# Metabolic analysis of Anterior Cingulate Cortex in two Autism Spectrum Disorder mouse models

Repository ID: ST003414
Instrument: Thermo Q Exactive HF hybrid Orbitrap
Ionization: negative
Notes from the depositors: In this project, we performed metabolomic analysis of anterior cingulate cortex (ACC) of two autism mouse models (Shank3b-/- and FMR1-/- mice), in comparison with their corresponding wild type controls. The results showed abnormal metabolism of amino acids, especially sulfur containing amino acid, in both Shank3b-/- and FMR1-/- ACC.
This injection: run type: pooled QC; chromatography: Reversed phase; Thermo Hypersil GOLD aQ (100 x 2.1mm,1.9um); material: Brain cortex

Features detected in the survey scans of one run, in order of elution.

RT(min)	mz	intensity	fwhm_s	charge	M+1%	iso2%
13.10	255.197	2.4e5	4	1	20	-
13.10	335.192	1.2e5	4	-	-	-
13.11	115.924	3.1e5	2	-	-	-
13.11	116.907	1.2e5	4	-	-	-
13.11	115.927	1.2e5	2	-	-	-
13.11	333.039	1.1e5	99	-	-	-
13.11	448.308	1.8e5	3	1	29	-
13.12	374.292	3.2e5	5	1	23	-
13.12	295.229	3.1e5	4	1	19	-
13.12	319.065	2.4e5	108	-	-	-
13.12	355.196	3.4e5	14	-	-	-
13.13	350.053	1.8e5	104	-	-	-
13.13	331.046	1.5e5	112	-	-	-
13.14	457.320	1.1e5	5	-	-	-
13.14	115.899	2.4e5	7	-	-	-
13.15	239.060	1.3e5	5	-	-	-
13.16	315.076	6.3e5	4	1	13	7
13.16	223.029	2.8e5	6	-	-	-
13.16	299.044	2.4e5	4	-	-	-
13.16	337.240	1.4e5	9	-	-	-
13.17	314.079	9.0e5	4	-	-	-
13.17	298.047	3.5e5	4	-	-	-
13.17	311.133	3.1e5	3	-	-	-
13.17	249.150	1.7e5	3	-	-	-
13.17	349.057	1.5e5	105	-	-	-
13.18	336.227	1.4e5	5	-	-	-
13.19	498.291	3.4e5	4	1	38	-
13.21	288.035	3.3e5	111	-	-	-
13.21	176.060	3.8e5	120	-	-	-
13.21	144.033	2.3e5	193	-	-	-
13.21	309.208	1.8e5	5	-	-	-
13.21	287.223	1.6e5	3	-	-	-
13.21	215.166	1.1e5	12	-	-	-
13.22	221.024	1.4e6	127	-	-	-
13.22	264.034	8.0e5	109	-	-	-
13.22	177.056	5.3e5	185	-	-	-
13.22	190.075	4.1e5	80	-	-	-
13.22	320.061	3.2e5	111	-	-	-
13.22	308.041	2.8e5	97	-	-	-
13.22	321.058	2.1e5	115	-	-	-
13.22	260.046	7.6e5	176	-	-	-
13.22	384.313	7.0e5	6	1	26	-
13.22	243.197	6.8e5	3	1	16	-
13.22	191.072	4.9e5	99	-	-	-
13.22	292.229	4.7e5	21	-	-	-
13.22	234.043	3.8e5	185	-	-	-
13.22	196.027	2.4e5	118	-	-	-
13.22	116.951	1.5e5	7	-	-	-
13.22	431.245	1.2e5	4	-	-	-
13.22	303.183	1.1e5	23	-	-	-
13.23	131.014	6.9e5	221	-	-	-
13.23	145.030	3.4e5	202	-	-	-
13.23	151.020	3.2e5	134	-	-	-
13.23	115.900	1.3e5	1	-	-	-
13.24	238.038	1.8e5	124	-	-	-
13.24	197.155	7.2e5	6	1	12	-
13.24	265.031	5.2e5	108	-	-	-
13.25	223.019	2.2e5	117	-	-	-
13.26	287.039	2.3e5	113	-	-	-
13.26	289.032	2.3e5	98	-	-	-
13.26	448.308	4.1e5	4	1	28	-
13.26	115.945	1.7e5	2	-	-	-
13.26	373.046	1.5e5	5	-	-	-
13.27	447.065	4.0e5	5	1	37	29
13.27	225.008	2.3e5	4	-	-	-
13.27	332.043	1.9e5	92	-	-	-
13.29	255.197	3.4e5	5	1	17	-
13.29	538.259	1.6e5	5	1	31	-
13.30	307.159	1.4e5	4	-	-	-
13.30	129.022	1.3e5	114	-	-	-
13.31	372.276	3.2e5	6	1	27	-
13.31	345.151	2.9e5	3	1	22	-
13.31	312.255	1.8e5	5	-	-	-
13.31	381.075	1.2e5	8	-	-	-
13.31	277.181	1.1e5	6	-	-	-
13.32	374.292	4.2e5	5	1	19	-
13.32	325.169	1.5e5	4	-	-	-
13.32	314.271	1.2e5	5	-	-	-
13.32	290.031	1.1e5	107	-	-	-
13.33	296.224	2.5e5	13	-	-	-
13.33	352.250	2.4e5	6	1	26	-
13.33	247.171	1.6e5	5	-	-	-
13.34	325.239	1.3e5	7	-	-	-
13.34	279.046	1.3e5	111	-	-	-
13.35	229.182	2.4e5	3	-	-	-
13.35	330.208	1.2e5	3	-	-	-
13.36	386.329	3.2e5	7	1	25	-
13.36	279.197	2.2e5	4	-	-	-
13.37	335.192	2.1e5	4	-	-	-
13.37	516.275	1.6e5	5	-	-	-
13.38	285.208	1.1e6	4	1	16	-
13.39	241.182	1.4e6	3	1	16	-
13.39	540.275	3.6e5	8	1	35	-
13.39	256.193	1.9e5	4	-	-	-
13.39	415.262	1.6e5	3	-	-	-
13.40	177.017	2.3e5	190	-	-	-
13.40	115.916	1.3e5	5	-	-	-
13.41	341.213	1.2e6	4	1	23	-
13.41	115.945	2.0e5	2	-	-	-
13.41	391.287	1.8e5	3	-	-	-
13.41	283.138	1.8e5	9	-	-	-
13.41	381.354	1.6e5	5	-	-	-
13.41	297.208	1.4e5	20	-	-	-
13.42	287.224	9.1e5	3	1	18	-
13.42	401.303	2.3e5	4	1	24	-
13.42	381.077	1.7e5	4	-	-	-
13.42	307.042	1.1e6	114	-	-	-
13.42	335.224	9.3e5	4	1	22	-
13.42	235.039	3.3e5	160	-	-	-
13.42	351.185	1.5e5	3	-	-	-
13.43	271.229	1.1e6	4	-	-	-
13.43	303.057	1.3e5	111	-	-	-
13.43	276.234	1.2e5	11	-	-	-
13.44	116.931	1.8e5	4	-	-	-
13.44	257.213	1.4e5	4	-	-	-
13.44	267.197	2.9e5	5	1	21	-
13.44	291.197	1.2e5	5	-	-	-
13.44	302.293	1.2e5	2	-	-	-
13.45	293.213	1.0e6	6	1	20	-
13.46	445.261	2.0e5	5	1	34	-
13.46	223.171	1.4e5	4	-	-	-
13.46	281.213	1.4e5	7	-	-	-
13.47	278.050	1.9e5	106	-	-	-
13.47	119.925	1.7e5	127	-	-	-
13.47	115.900	1.9e5	3	-	-	-
13.47	363.255	1.5e5	6	-	-	-
13.48	307.229	2.1e5	3	-	-	-
13.49	162.044	3.6e5	199	-	-	-
13.49	598.347	2.7e5	4	1	30	-
13.49	457.320	1.3e5	5	-	-	-
13.50	115.923	2.9e5	13	-	-	-
13.50	333.154	1.5e5	6	-	-	-
13.50	305.050	1.4e6	115	-	-	-
13.50	301.218	7.4e5	3	1	24	-
13.50	304.053	5.5e5	114	-	-	-
13.50	163.040	4.5e5	219	-	-	-
13.50	255.197	4.3e5	4	1	16	-
13.50	363.235	2.6e5	3	-	-	-
13.50	381.344	1.8e5	2	-	-	-
13.50	239.034	1.5e5	78	-	-	-
13.51	197.023	2.7e5	116	-	-	-
13.51	219.140	1.3e5	3	-	-	-
13.51	130.018	4.9e5	213	-	-	-
13.51	367.163	2.6e5	9	-	-	-
13.51	116.906	1.4e5	55	-	-	-
13.51	115.916	1.2e5	4	-	-	-
13.52	391.287	5.6e5	3	1	22	-
13.52	492.275	1.9e5	7	1	26	-
13.53	271.229	1.1e6	4	1	16	-
13.53	116.931	1.6e5	8	-	-	-
13.54	357.276	1.6e5	4	-	-	-
13.56	223.029	4.6e5	11	-	-	-
13.56	333.208	3.1e5	5	1	28	-
13.56	293.180	3.1e5	4	-	-	-
13.57	381.075	2.2e5	4	-	-	-
13.57	325.149	2.2e5	4	-	-	-
13.57	348.277	2.0e5	5	-	-	-
13.57	167.108	1.4e5	3	-	-	-
13.58	291.164	4.6e5	4	1	18	-
13.60	296.260	1.0e6	7	1	21	-
13.60	494.290	3.5e5	6	1	28	-
13.60	429.277	3.3e5	4	-	-	-
13.60	299.027	3.2e5	5	-	-	-
13.60	373.046	2.4e5	8	1	28	-
13.60	496.112	2.3e5	6	1	49	-
13.60	396.186	1.8e5	8	-	-	-
13.60	447.066	1.7e5	7	1	37	-
13.60	361.206	1.6e5	7	-	-	-
13.60	341.251	1.6e5	4	-	-	-
13.60	440.193	1.4e5	7	-	-	-
13.61	596.358	1.7e5	6	-	-	-
13.61	323.198	1.2e5	10	-	-	-
13.63	223.171	7.0e5	4	1	17	-
13.63	257.213	3.3e5	5	-	-	-
13.63	359.223	2.1e5	6	-	-	-
13.63	223.207	1.3e5	2	-	-	-
13.63	116.953	1.1e5	6	-	-	-
13.63	221.155	4.1e5	6	-	-	-
13.63	309.175	1.8e5	3	-	-	-
13.65	283.229	1.3e6	4	1	18	-
13.65	301.218	9.0e5	4	1	19	-
13.65	363.235	6.6e5	4	1	24	27
13.65	401.232	2.4e5	5	1	41	-
13.65	362.239	1.8e5	3	-	-	-
13.65	436.168	1.2e5	4	-	-	-
13.65	641.429	1.2e5	2	-	-	-
13.65	363.186	1.1e5	5	-	-	-
13.65	435.170	1.1e5	4	-	-	-
13.65	419.154	3.4e5	5	1	33	-
13.65	315.197	1.5e5	4	-	-	-
13.66	471.335	3.0e5	7	1	29	-
13.68	317.213	7.5e5	5	1	26	-
13.68	148.028	2.3e5	130	-	-	-
13.68	455.304	1.7e5	11	-	-	-
13.69	267.197	6.6e5	5	-	-	-
13.69	310.240	3.2e5	20	1	22	-
13.69	115.898	2.5e5	16	-	-	-
13.69	395.154	1.7e5	3	-	-	-
13.69	115.916	1.2e5	23	-	-	-
13.70	354.266	1.3e6	6	1	26	-
